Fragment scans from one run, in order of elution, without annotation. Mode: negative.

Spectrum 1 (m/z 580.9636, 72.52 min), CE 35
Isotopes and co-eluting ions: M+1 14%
mz 168.9298, intensity 20
mz 268.8462, intensity 16
mz 281.0268, intensity 100
mz 319.0969, intensity 28
mz 331.0684, intensity 93
mz 381.0255, intensity 63
mz 519.5443, intensity 14
mz 534.0595, intensity 58
mz 534.7491, intensity 13
mz 535.3806, intensity 15
mz 536.4798, intensity 28
mz 537.3422, intensity 17
mz 543.9733, intensity 15
mz 562.9514, intensity 52

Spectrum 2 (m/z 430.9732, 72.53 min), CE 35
mz 149.1616, intensity 19
mz 168.8428, intensity 90
mz 281.0373, intensity 100
mz 315.1908, intensity 15
mz 356.8523, intensity 24
mz 370.0671, intensity 21
mz 375.4519, intensity 27
mz 384.1101, intensity 48
mz 386.4408, intensity 98
mz 387.2758, intensity 47
mz 394.9721, intensity 37
mz 402.7962, intensity 29
mz 413.3347, intensity 74
mz 414.2337, intensity 40

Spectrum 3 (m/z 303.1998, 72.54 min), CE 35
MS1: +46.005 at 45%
mz 285.1541, intensity 100
mz 287.2649, intensity 2

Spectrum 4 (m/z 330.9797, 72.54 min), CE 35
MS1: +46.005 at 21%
mz 234.7668, intensity 4
mz 269.2971, intensity 6
mz 270.9034, intensity 2
mz 285.3003, intensity 5
mz 286.7654, intensity 5
mz 297.2606, intensity 3
mz 311.3221, intensity 2
mz 313.2915, intensity 100
mz 315.3156, intensity 6

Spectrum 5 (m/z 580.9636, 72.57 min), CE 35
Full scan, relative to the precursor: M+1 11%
mz 169.1040, intensity 31
mz 268.9792, intensity 20
mz 281.1045, intensity 80
mz 331.0533, intensity 67
mz 381.1298, intensity 100
mz 424.1384, intensity 26
mz 481.5569, intensity 25
mz 519.6235, intensity 25
mz 534.1985, intensity 36
mz 535.2658, intensity 82
mz 537.2666, intensity 29
mz 544.3031, intensity 22
mz 562.3878, intensity 39
mz 563.3655, intensity 32

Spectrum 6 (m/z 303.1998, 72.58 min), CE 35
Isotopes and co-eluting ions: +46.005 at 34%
mz 259.1621, intensity 2
mz 285.2082, intensity 100
mz 287.2106, intensity 3

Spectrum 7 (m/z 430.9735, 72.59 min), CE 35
mz 168.9485, intensity 67
mz 255.1436, intensity 17
mz 281.0220, intensity 100
mz 326.9165, intensity 16
mz 351.3168, intensity 12
mz 385.2266, intensity 13
mz 386.0101, intensity 11
mz 387.0806, intensity 31
mz 394.0865, intensity 28
mz 395.4172, intensity 21
mz 403.4908, intensity 12
mz 413.2932, intensity 24
mz 414.1487, intensity 13
mz 415.2252, intensity 25

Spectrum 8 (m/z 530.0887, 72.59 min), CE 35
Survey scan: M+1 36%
mz 201.9479, intensity 27
mz 229.9862, intensity 11
mz 243.8900, intensity 10
mz 331.0873, intensity 15
mz 365.9191, intensity 18
mz 379.8785, intensity 24
mz 462.2047, intensity 14
mz 470.3555, intensity 10
mz 483.7510, intensity 23
mz 486.1800, intensity 100
mz 492.0377, intensity 15
mz 494.2575, intensity 45
mz 511.3311, intensity 27
mz 512.4821, intensity 25

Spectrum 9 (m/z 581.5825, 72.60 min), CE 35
mz 269.1024, intensity 18
mz 281.1267, intensity 100
mz 331.0869, intensity 56
mz 381.1088, intensity 46
mz 402.2310, intensity 14
mz 431.2506, intensity 19
mz 435.2252, intensity 14
mz 463.5394, intensity 18
mz 478.8727, intensity 14
mz 480.3195, intensity 29
mz 522.8069, intensity 34
mz 537.3082, intensity 23
mz 562.0751, intensity 27
mz 563.1776, intensity 24

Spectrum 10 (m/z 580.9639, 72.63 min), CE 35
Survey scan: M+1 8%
mz 219.0528, intensity 15
mz 281.1056, intensity 80
mz 319.0594, intensity 26
mz 331.0507, intensity 100
mz 381.0688, intensity 59
mz 398.8707, intensity 16
mz 477.7385, intensity 18
mz 493.3088, intensity 19
mz 520.7791, intensity 18
mz 534.2325, intensity 75
mz 535.0285, intensity 49
mz 536.5515, intensity 18
mz 562.0810, intensity 26
mz 562.7947, intensity 21

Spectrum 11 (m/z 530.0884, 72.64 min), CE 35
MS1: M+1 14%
mz 200.0545, intensity 13
mz 201.9395, intensity 40
mz 229.9736, intensity 20
mz 269.0662, intensity 15
mz 365.9894, intensity 17
mz 397.2452, intensity 11
mz 442.1478, intensity 12
mz 484.1776, intensity 10
mz 485.5706, intensity 26
mz 486.1848, intensity 100
mz 488.2885, intensity 8
mz 494.3365, intensity 8
mz 511.3492, intensity 13
mz 512.3517, intensity 13

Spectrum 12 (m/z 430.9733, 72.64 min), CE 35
mz 169.0650, intensity 49
mz 231.0468, intensity 40
mz 281.1854, intensity 33
mz 341.2679, intensity 30
mz 347.1310, intensity 23
mz 353.3149, intensity 30
mz 386.1471, intensity 57
mz 387.7906, intensity 39
mz 392.2138, intensity 23
mz 395.0009, intensity 44
mz 411.0637, intensity 18
mz 412.3144, intensity 100
mz 413.3358, intensity 89
mz 414.8049, intensity 61

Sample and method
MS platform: LTQ-FT (Thermo Fisher Scientific)
Sample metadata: blank injection
Data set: LC-MS analysis of parsley
Accession: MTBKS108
